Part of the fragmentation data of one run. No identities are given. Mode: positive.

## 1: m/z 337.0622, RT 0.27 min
<peaks>
132.005 (3)
138.053 (4)
146.020 (2)
175.048 (1)
178.007 (2)
191.077 (1)
203.076 (4)
204.026 (10)
213.062 (1)
217.059 (2)
219.034 (1)
221.087 (2)
233.053 (4)
235.064 (2)
247.065 (3)
261.045 (1)
279.058 (12)
280.068 (1)
291.062 (1)
293.074 (1)
294.088 (1)
337.062 (100)
</peaks>

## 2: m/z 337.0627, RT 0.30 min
<peaks>
132.005 (2)
138.053 (4)
146.019 (2)
160.032 (1)
175.045 (3)
178.010 (2)
189.060 (1)
203.078 (6)
204.025 (12)
204.078 (1)
217.057 (2)
221.051 (2)
221.081 (1)
233.051 (3)
235.067 (3)
247.066 (4)
261.047 (1)
279.054 (7)
281.061 (1)
293.074 (1)
319.056 (1)
337.062 (100)
</peaks>

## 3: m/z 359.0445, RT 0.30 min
<peaks>
145.015 (5)
160.034 (3)
171.997 (2)
189.056 (3)
199.991 (8)
203.073 (2)
204.025 (3)
224.040 (2)
226.005 (2)
250.045 (2)
254.099 (2)
255.029 (4)
257.054 (3)
269.049 (30)
270.060 (2)
271.068 (3)
287.057 (6)
298.982 (2)
301.040 (14)
315.055 (2)
341.033 (3)
359.044 (100)
</peaks>

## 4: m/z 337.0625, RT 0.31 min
<peaks>
132.002 (2)
138.055 (1)
145.985 (1)
146.018 (3)
160.037 (1)
173.138 (1)
175.043 (2)
178.008 (1)
182.043 (1)
190.010 (1)
203.077 (4)
204.024 (14)
217.049 (1)
219.024 (1)
229.060 (1)
233.052 (1)
235.066 (2)
247.069 (4)
261.046 (1)
279.057 (11)
293.071 (2)
337.063 (100)
</peaks>

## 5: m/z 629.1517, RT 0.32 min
<peaks>
204.025 (2)
279.056 (2)
315.080 (13)
337.063 (100)
338.066 (12)
339.069 (2)
629.153 (11)
</peaks>

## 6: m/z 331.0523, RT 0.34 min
<peaks>
113.986 (3)
125.110 (4)
126.019 (3)
150.989 (3)
172.024 (3)
199.073 (7)
203.074 (4)
217.045 (4)
217.077 (4)
225.055 (14)
242.287 (3)
243.063 (10)
243.106 (4)
245.043 (4)
248.063 (4)
251.036 (7)
261.079 (5)
269.046 (10)
287.056 (21)
305.061 (15)
313.014 (3)
331.052 (100)
</peaks>

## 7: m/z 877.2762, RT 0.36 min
<peaks>
160.061 (12)
293.099 (100)
294.102 (12)
295.109 (3)
</peaks>

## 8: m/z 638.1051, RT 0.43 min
<peaks>
160.061 (28)
169.985 (6)
276.137 (7)
277.937 (4)
293.095 (100)
294.097 (11)
295.107 (15)
302.028 (4)
315.067 (7)
317.003 (5)
330.182 (4)
331.397 (4)
337.876 (9)
338.125 (10)
346.915 (5)
347.020 (11)
353.015 (3)
389.969 (4)
436.988 (6)
505.925 (8)
600.011 (6)
</peaks>

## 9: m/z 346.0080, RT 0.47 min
<peaks>
112.102 (41)
113.103 (9)
113.949 (11)
114.102 (12)
130.972 (16)
131.972 (11)
143.996 (11)
165.058 (10)
182.080 (24)
188.006 (12)
212.021 (11)
217.991 (15)
224.096 (10)
226.093 (11)
229.999 (16)
243.003 (12)
243.063 (10)
258.028 (28)
261.015 (9)
302.017 (100)
303.012 (13)
346.008 (53)
</peaks>

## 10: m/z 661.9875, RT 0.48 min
<peaks>
204.061 (9)
268.930 (9)
313.038 (9)
315.082 (100)
316.093 (9)
316.141 (9)
359.044 (7)
369.018 (13)
370.994 (8)
375.004 (12)
381.022 (15)
411.966 (10)
478.940 (9)
539.986 (9)
544.007 (8)
559.084 (16)
593.491 (9)
604.898 (8)
622.035 (13)
658.987 (8)
659.987 (20)
660.081 (8)
</peaks>

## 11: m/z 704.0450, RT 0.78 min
<peaks>
85.084 (8)
218.000 (5)
376.977 (7)
461.979 (5)
488.742 (8)
643.910 (4)
644.010 (100)
645.013 (13)
648.581 (6)
648.704 (5)
660.663 (6)
685.988 (6)
</peaks>

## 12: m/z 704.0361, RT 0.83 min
<peaks>
166.922 (11)
378.833 (5)
437.365 (9)
452.838 (5)
480.806 (7)
506.949 (9)
526.830 (8)
532.752 (8)
563.925 (11)
564.827 (7)
582.905 (4)
587.920 (4)
604.949 (6)
644.012 (100)
645.007 (28)
646.003 (4)
700.352 (6)
</peaks>

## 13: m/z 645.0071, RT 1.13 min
<peaks>
124.035 (46)
392.978 (63)
430.802 (33)
440.846 (31)
451.758 (34)
458.871 (46)
549.886 (31)
559.945 (26)
565.484 (36)
574.790 (37)
593.704 (34)
642.019 (100)
645.012 (99)
</peaks>

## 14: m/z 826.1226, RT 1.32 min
<peaks>
170.059 (5)
188.060 (6)
188.085 (6)
205.099 (22)
527.073 (4)
621.912 (4)
621.944 (6)
622.028 (100)
623.028 (15)
624.037 (7)
628.021 (4)
643.932 (7)
643.997 (5)
657.846 (6)
684.999 (6)
728.974 (4)
747.000 (6)
749.445 (6)
764.017 (5)
770.795 (7)
778.893 (4)
780.903 (6)
</peaks>

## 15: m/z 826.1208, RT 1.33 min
<peaks>
175.035 (10)
188.049 (4)
188.074 (35)
203.051 (6)
205.096 (10)
206.098 (9)
393.971 (6)
622.027 (100)
623.028 (15)
624.027 (4)
643.987 (6)
644.027 (5)
645.015 (4)
689.003 (5)
705.973 (4)
723.824 (8)
757.864 (4)
759.817 (3)
772.541 (6)
775.279 (5)
806.002 (3)
</peaks>

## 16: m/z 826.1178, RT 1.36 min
<peaks>
118.068 (4)
188.071 (15)
203.058 (4)
204.101 (4)
205.096 (43)
207.066 (4)
207.100 (6)
217.081 (4)
228.976 (4)
262.874 (4)
373.969 (5)
374.935 (3)
413.967 (3)
477.987 (7)
540.014 (10)
622.029 (100)
623.031 (15)
644.000 (5)
662.994 (4)
666.096 (7)
671.060 (4)
696.445 (4)
</peaks>

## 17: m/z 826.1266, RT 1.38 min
<peaks>
188.070 (16)
205.066 (4)
205.100 (28)
206.107 (4)
208.060 (5)
250.970 (6)
383.136 (5)
393.967 (4)
540.960 (3)
622.026 (100)
623.029 (10)
623.926 (3)
643.969 (6)
644.017 (7)
644.996 (3)
710.790 (5)
711.954 (4)
717.992 (3)
738.354 (7)
765.995 (4)
784.837 (6)
804.128 (6)
</peaks>

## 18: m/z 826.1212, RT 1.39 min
<peaks>
172.994 (4)
188.075 (4)
191.078 (4)
205.103 (20)
206.094 (16)
207.100 (5)
242.863 (4)
249.056 (4)
250.069 (4)
393.962 (4)
469.130 (4)
583.049 (6)
622.031 (100)
623.042 (16)
624.037 (6)
636.977 (4)
644.017 (8)
660.745 (5)
679.135 (4)
707.920 (6)
722.103 (4)
739.884 (5)
</peaks>

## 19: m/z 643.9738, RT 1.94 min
<peaks>
175.035 (63)
298.903 (37)
336.875 (100)
399.987 (30)
422.825 (32)
422.971 (44)
466.861 (32)
509.303 (61)
544.551 (37)
544.664 (39)
577.075 (27)
597.703 (41)
638.969 (51)
640.999 (51)
</peaks>

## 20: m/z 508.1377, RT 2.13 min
<peaks>
132.982 (7)
136.077 (13)
137.078 (6)
151.099 (50)
198.057 (100)
199.061 (15)
200.059 (7)
236.872 (6)
312.085 (10)
314.099 (9)
315.001 (7)
323.090 (14)
324.952 (7)
403.088 (8)
413.327 (11)
422.855 (7)
434.823 (8)
437.878 (12)
438.005 (7)
474.092 (9)
490.930 (6)
</peaks>

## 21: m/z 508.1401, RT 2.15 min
<peaks>
135.059 (18)
136.074 (6)
151.099 (31)
165.013 (8)
166.032 (7)
166.085 (10)
168.104 (15)
180.057 (9)
193.042 (6)
198.059 (100)
199.061 (22)
226.954 (7)
232.937 (8)
247.050 (10)
374.897 (6)
392.329 (8)
413.914 (6)
415.920 (8)
416.062 (6)
447.272 (6)
496.559 (10)
508.133 (29)
</peaks>

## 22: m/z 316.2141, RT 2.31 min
<peaks>
102.091 (10)
135.006 (11)
149.058 (12)
184.166 (11)
232.917 (8)
236.929 (10)
250.957 (10)
316.215 (100)
</peaks>

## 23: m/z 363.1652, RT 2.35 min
<peaks>
206.930 (5)
234.005 (7)
285.079 (5)
296.029 (8)
305.159 (12)
322.962 (7)
361.237 (11)
363.163 (100)
</peaks>

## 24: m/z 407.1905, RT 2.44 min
<peaks>
111.016 (5)
140.072 (8)
176.938 (6)
232.982 (9)
262.987 (10)
268.966 (6)
302.939 (9)
311.190 (8)
312.962 (6)
338.015 (7)
349.177 (7)
363.044 (10)
402.049 (4)
407.190 (100)
</peaks>

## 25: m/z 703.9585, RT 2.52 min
<peaks>
138.056 (12)
143.080 (12)
144.063 (25)
202.119 (15)
232.985 (11)
274.087 (15)
275.094 (15)
292.105 (31)
296.202 (18)
317.222 (16)
331.167 (16)
342.892 (18)
367.208 (18)
397.728 (12)
455.759 (22)
509.281 (15)
608.323 (13)
617.854 (12)
624.797 (11)
628.324 (13)
644.019 (100)
645.015 (17)
</peaks>

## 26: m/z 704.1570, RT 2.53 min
<peaks>
83.022 (7)
90.977 (9)
138.054 (11)
155.082 (13)
156.121 (7)
178.053 (8)
186.074 (9)
204.079 (8)
232.991 (10)
274.088 (10)
292.106 (11)
293.112 (9)
299.188 (9)
461.944 (8)
520.010 (9)
569.305 (8)
593.263 (8)
633.355 (10)
644.010 (100)
645.013 (20)
650.337 (10)
659.249 (9)
</peaks>

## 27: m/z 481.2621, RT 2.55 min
<peaks>
175.033 (5)
232.986 (4)
250.937 (5)
255.058 (5)
279.095 (4)
307.092 (6)
363.708 (7)
372.905 (10)
388.161 (6)
392.973 (3)
395.938 (3)
409.092 (8)
432.987 (3)
452.903 (4)
457.009 (6)
463.249 (5)
481.263 (100)
</peaks>

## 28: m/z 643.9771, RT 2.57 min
<peaks>
83.022 (70)
200.101 (34)
254.946 (32)
304.047 (54)
334.039 (40)
454.854 (56)
467.056 (40)
475.152 (66)
494.840 (100)
502.854 (34)
505.986 (54)
508.887 (32)
510.929 (90)
512.862 (60)
526.831 (64)
544.911 (56)
566.892 (50)
567.079 (62)
585.888 (50)
602.010 (54)
624.837 (72)
</peaks>

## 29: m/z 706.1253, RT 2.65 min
<peaks>
173.132 (9)
201.124 (7)
284.052 (9)
300.183 (11)
324.915 (8)
422.208 (10)
428.252 (8)
491.773 (12)
492.957 (8)
510.774 (9)
517.920 (7)
519.825 (8)
632.878 (7)
636.353 (8)
640.921 (9)
643.898 (9)
644.009 (100)
645.028 (7)
646.026 (7)
669.990 (9)
703.895 (23)
704.384 (8)
</peaks>

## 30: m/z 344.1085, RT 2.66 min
<peaks>
197.051 (8)
197.108 (6)
205.044 (6)
210.077 (7)
212.025 (6)
227.029 (6)
244.923 (5)
253.099 (6)
264.918 (12)
278.097 (7)
285.120 (8)
297.900 (10)
301.169 (6)
315.137 (8)
342.237 (6)
344.106 (100)
</peaks>

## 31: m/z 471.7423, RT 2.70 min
<peaks>
178.128 (50)
198.062 (53)
212.037 (100)
218.080 (26)
230.998 (42)
270.879 (27)
273.165 (52)
278.896 (27)
288.935 (29)
288.995 (26)
296.147 (33)
305.035 (40)
313.140 (47)
317.038 (40)
385.000 (27)
433.023 (23)
434.924 (30)
446.966 (28)
448.243 (23)
454.202 (30)
454.339 (42)
457.308 (18)
</peaks>

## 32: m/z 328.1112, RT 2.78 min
<peaks>
150.094 (7)
163.006 (3)
214.868 (4)
221.092 (3)
225.011 (3)
244.987 (5)
252.110 (4)
255.112 (7)
269.136 (10)
280.123 (3)
295.139 (3)
297.057 (5)
297.094 (2)
313.342 (5)
320.075 (2)
328.112 (100)
</peaks>

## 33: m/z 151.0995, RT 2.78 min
<peaks>
108.080 (10)
120.080 (9)
121.086 (10)
123.016 (9)
136.076 (64)
137.079 (9)
151.102 (100)
</peaks>

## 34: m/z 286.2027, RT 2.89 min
<peaks>
85.029 (19)
144.103 (8)
165.925 (8)
174.963 (4)
201.087 (6)
212.141 (7)
227.139 (13)
251.169 (6)
262.109 (7)
286.206 (100)
</peaks>

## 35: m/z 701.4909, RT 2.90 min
<peaks>
127.040 (12)
182.991 (6)
346.867 (8)
395.992 (10)
398.878 (12)
405.927 (7)
466.827 (8)
474.050 (6)
550.800 (7)
556.918 (8)
573.711 (13)
583.790 (10)
606.350 (14)
616.794 (12)
628.771 (8)
644.011 (100)
644.142 (11)
669.320 (12)
674.914 (9)
683.421 (8)
699.136 (8)
701.497 (33)
</peaks>

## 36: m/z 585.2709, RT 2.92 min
<peaks>
239.120 (22)
245.072 (23)
252.971 (26)
257.125 (30)
267.111 (29)
285.128 (100)
299.159 (29)
300.145 (30)
314.987 (23)
381.257 (21)
398.873 (23)
405.892 (25)
412.156 (24)
417.219 (30)
453.187 (29)
472.885 (28)
485.145 (35)
490.191 (26)
515.445 (29)
568.219 (25)
568.257 (42)
569.251 (34)
</peaks>

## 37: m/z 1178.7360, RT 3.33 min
<peaks>
126.054 (32)
182.047 (28)
186.076 (100)
197.044 (21)
204.084 (28)
217.083 (42)
274.092 (97)
284.123 (21)
292.104 (36)
571.300 (17)
656.834 (16)
672.306 (21)
835.354 (23)
1043.521 (26)
1057.031 (30)
1127.397 (19)
1142.532 (24)
1153.120 (24)
1159.747 (17)
1169.620 (23)
1171.554 (23)
</peaks>

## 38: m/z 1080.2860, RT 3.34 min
<peaks>
144.070 (16)
185.088 (14)
189.086 (15)
197.049 (19)
204.087 (49)
256.077 (14)
271.150 (16)
274.093 (100)
275.091 (20)
292.098 (18)
325.125 (18)
342.194 (14)
465.234 (15)
473.241 (14)
659.258 (14)
1003.151 (25)
1008.861 (16)
1015.159 (15)
1015.492 (14)
1036.228 (18)
1071.296 (21)
1077.783 (15)
</peaks>

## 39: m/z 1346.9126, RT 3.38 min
<peaks>
204.086 (66)
274.093 (100)
292.102 (58)
1281.907 (63)
1305.055 (66)
1318.464 (64)
1319.124 (63)
1322.903 (97)
1324.425 (85)
1324.625 (60)
1326.646 (75)
1328.240 (65)
1330.302 (71)
1333.207 (71)
1334.767 (71)
1335.581 (75)
1336.700 (82)
1339.562 (59)
1342.542 (86)
1343.965 (99)
1344.522 (65)
1346.923 (56)
</peaks>

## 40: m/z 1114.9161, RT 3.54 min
<peaks>
86.097 (38)
148.060 (100)
171.126 (31)
230.113 (49)
334.137 (32)
358.181 (52)
462.219 (49)
565.273 (28)
761.410 (52)
787.531 (30)
874.496 (48)
966.407 (35)
1056.728 (31)
1096.806 (39)
1101.057 (30)
1102.271 (32)
1104.826 (43)
1107.586 (30)
1111.255 (36)
1112.292 (30)
1113.325 (35)
1114.922 (87)
</peaks>

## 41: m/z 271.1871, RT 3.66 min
<peaks>
127.988 (5)
130.085 (4)
195.151 (5)
201.167 (3)
207.203 (2)
213.163 (6)
223.187 (2)
250.044 (3)
253.171 (4)
255.162 (5)
265.106 (3)
271.190 (100)
</peaks>

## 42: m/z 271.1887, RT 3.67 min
<peaks>
83.018 (8)
202.087 (12)
210.923 (9)
231.109 (6)
235.208 (6)
256.266 (23)
271.189 (100)
</peaks>

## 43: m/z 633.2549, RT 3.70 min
<peaks>
135.062 (12)
148.078 (9)
219.133 (13)
226.109 (12)
237.103 (9)
240.203 (13)
256.127 (14)
283.112 (10)
299.062 (12)
299.140 (38)
301.102 (9)
311.124 (9)
318.368 (9)
329.155 (11)
368.151 (9)
413.203 (9)
429.168 (26)
432.440 (9)
459.371 (11)
489.221 (11)
523.937 (9)
633.257 (100)
</peaks>

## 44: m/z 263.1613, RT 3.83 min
<peaks>
175.985 (5)
190.117 (8)
230.972 (8)
241.980 (4)
243.800 (10)
263.162 (100)
</peaks>

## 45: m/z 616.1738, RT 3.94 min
<peaks>
159.145 (29)
190.908 (22)
248.001 (20)
269.933 (26)
317.121 (22)
331.962 (19)
352.942 (18)
363.377 (23)
415.966 (34)
438.660 (23)
439.004 (22)
439.935 (32)
476.004 (18)
510.793 (20)
513.174 (20)
513.417 (19)
540.009 (40)
543.813 (20)
557.152 (22)
597.090 (19)
614.186 (37)
616.170 (100)
</peaks>

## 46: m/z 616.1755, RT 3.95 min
<peaks>
229.915 (7)
269.933 (15)
272.943 (11)
274.933 (9)
286.937 (7)
289.935 (8)
291.945 (18)
311.261 (9)
312.926 (8)
324.887 (9)
331.958 (8)
351.963 (7)
475.990 (16)
480.213 (10)
506.068 (10)
507.424 (8)
540.025 (10)
540.419 (8)
566.560 (18)
613.332 (9)
614.190 (11)
616.176 (100)
</peaks>

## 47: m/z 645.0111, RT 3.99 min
<peaks>
130.085 (40)
235.023 (43)
247.096 (100)
287.142 (42)
328.837 (60)
384.985 (48)
388.028 (49)
445.910 (45)
458.770 (54)
469.296 (45)
484.126 (40)
488.289 (75)
512.990 (40)
516.941 (45)
542.632 (54)
545.886 (54)
548.315 (48)
582.905 (57)
584.802 (63)
618.893 (52)
643.361 (58)
645.006 (90)
</peaks>

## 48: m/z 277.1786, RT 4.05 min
<peaks>
95.017 (10)
146.996 (8)
174.901 (7)
185.006 (9)
212.953 (5)
229.998 (9)
246.879 (6)
271.861 (7)
277.176 (100)
</peaks>

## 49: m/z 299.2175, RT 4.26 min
<peaks>
149.098 (7)
194.865 (7)
217.890 (5)
236.895 (11)
247.123 (6)
265.129 (7)
275.904 (6)
282.246 (9)
282.281 (12)
291.139 (10)
299.218 (100)
</peaks>

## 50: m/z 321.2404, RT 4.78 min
<peaks>
83.085 (7)
97.098 (12)
109.101 (9)
157.975 (5)
163.142 (5)
213.898 (6)
223.098 (11)
237.109 (7)
267.851 (8)
277.139 (9)
297.125 (5)
297.895 (11)
301.129 (12)
315.939 (6)
319.231 (6)
319.311 (8)
321.238 (100)
</peaks>

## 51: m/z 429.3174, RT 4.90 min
<peaks>
151.005 (6)
162.911 (9)
177.126 (11)
238.108 (17)
257.075 (13)
259.172 (9)
294.145 (9)
313.242 (7)
322.916 (9)
323.699 (8)
330.154 (12)
345.771 (9)
353.270 (5)
355.217 (8)
361.808 (7)
373.145 (7)
390.214 (7)
403.260 (8)
427.304 (9)
429.320 (100)
</peaks>

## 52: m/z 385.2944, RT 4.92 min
<peaks>
155.036 (12)
213.096 (9)
292.150 (13)
324.178 (6)
339.811 (9)
347.216 (9)
358.237 (11)
383.256 (5)
385.297 (100)
</peaks>

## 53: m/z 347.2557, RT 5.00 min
<peaks>
119.997 (8)
163.117 (7)
179.087 (5)
184.075 (5)
243.009 (7)
252.862 (5)
302.034 (6)
305.175 (8)
328.278 (7)
335.332 (7)
345.162 (5)
345.231 (8)
347.259 (100)
</peaks>

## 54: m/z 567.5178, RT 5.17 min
<peaks>
131.083 (8)
189.005 (7)
209.024 (8)
219.214 (13)
281.301 (14)
282.284 (19)
284.299 (11)
300.212 (8)
310.313 (10)
311.155 (11)
313.290 (9)
329.148 (8)
337.165 (7)
371.154 (8)
417.367 (7)
420.357 (8)
505.134 (7)
533.323 (11)
549.501 (26)
565.386 (8)
565.558 (29)
567.515 (100)
</peaks>

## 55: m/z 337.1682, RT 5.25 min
<peaks>
169.026 (8)
170.994 (15)
176.987 (10)
181.055 (11)
183.025 (8)
184.986 (8)
185.009 (13)
189.007 (19)
195.067 (9)
197.013 (9)
199.003 (13)
199.028 (8)
207.068 (8)
211.025 (8)
217.035 (8)
225.044 (25)
239.063 (23)
243.055 (7)
253.074 (7)
254.081 (9)
335.156 (23)
337.167 (100)
</peaks>

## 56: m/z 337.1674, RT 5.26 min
<peaks>
167.004 (5)
170.996 (9)
174.990 (19)
181.052 (19)
183.036 (5)
185.006 (14)
186.986 (7)
189.009 (16)
198.995 (7)
199.027 (9)
207.074 (9)
219.041 (6)
225.044 (16)
226.054 (7)
228.060 (5)
235.104 (5)
239.057 (16)
253.077 (6)
258.119 (5)
321.316 (7)
335.154 (7)
337.169 (100)
</peaks>

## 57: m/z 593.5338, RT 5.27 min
<peaks>
161.111 (9)
216.978 (8)
229.040 (10)
236.161 (9)
251.266 (9)
323.241 (17)
393.363 (11)
405.367 (13)
421.295 (10)
422.377 (11)
423.144 (9)
477.715 (9)
495.280 (9)
499.075 (9)
524.133 (9)
535.286 (11)
559.351 (9)
575.528 (12)
576.529 (24)
591.414 (10)
591.444 (11)
593.532 (100)
</peaks>

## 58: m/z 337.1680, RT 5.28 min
<peaks>
152.991 (12)
170.996 (9)
174.989 (13)
183.040 (8)
185.011 (33)
190.996 (10)
195.064 (11)
199.003 (13)
199.028 (13)
201.008 (10)
202.997 (9)
211.023 (9)
223.026 (8)
225.043 (24)
231.066 (8)
239.055 (14)
240.065 (10)
241.048 (12)
253.074 (8)
335.152 (11)
335.230 (12)
337.168 (100)
</peaks>

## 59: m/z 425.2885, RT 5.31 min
<peaks>
109.100 (8)
181.029 (7)
184.075 (13)
185.074 (11)
242.279 (7)
265.258 (4)
278.778 (5)
367.976 (8)
373.214 (4)
377.338 (4)
380.831 (5)
381.778 (8)
386.278 (7)
405.338 (6)
422.500 (4)
425.289 (100)
</peaks>

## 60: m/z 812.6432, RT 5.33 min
<peaks>
86.092 (3)
113.130 (2)
184.074 (100)
185.078 (9)
338.996 (3)
355.179 (2)
434.957 (3)
467.305 (3)
483.168 (3)
500.426 (3)
534.695 (3)
594.510 (2)
636.912 (3)
679.465 (2)
746.240 (2)
793.665 (3)
808.648 (2)
809.642 (3)
810.589 (4)
812.655 (7)
</peaks>

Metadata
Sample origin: Homo sapiens
Instrument: maXis
Preparation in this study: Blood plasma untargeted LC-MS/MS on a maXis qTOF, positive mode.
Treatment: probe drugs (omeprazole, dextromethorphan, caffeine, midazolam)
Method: LC-MS/MS positive mode maXis
Clinical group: after antibiotics
Material: blood plasma
Time: 120 min after dosing
Project: INN - Drug Metabolism Blood
MassIVE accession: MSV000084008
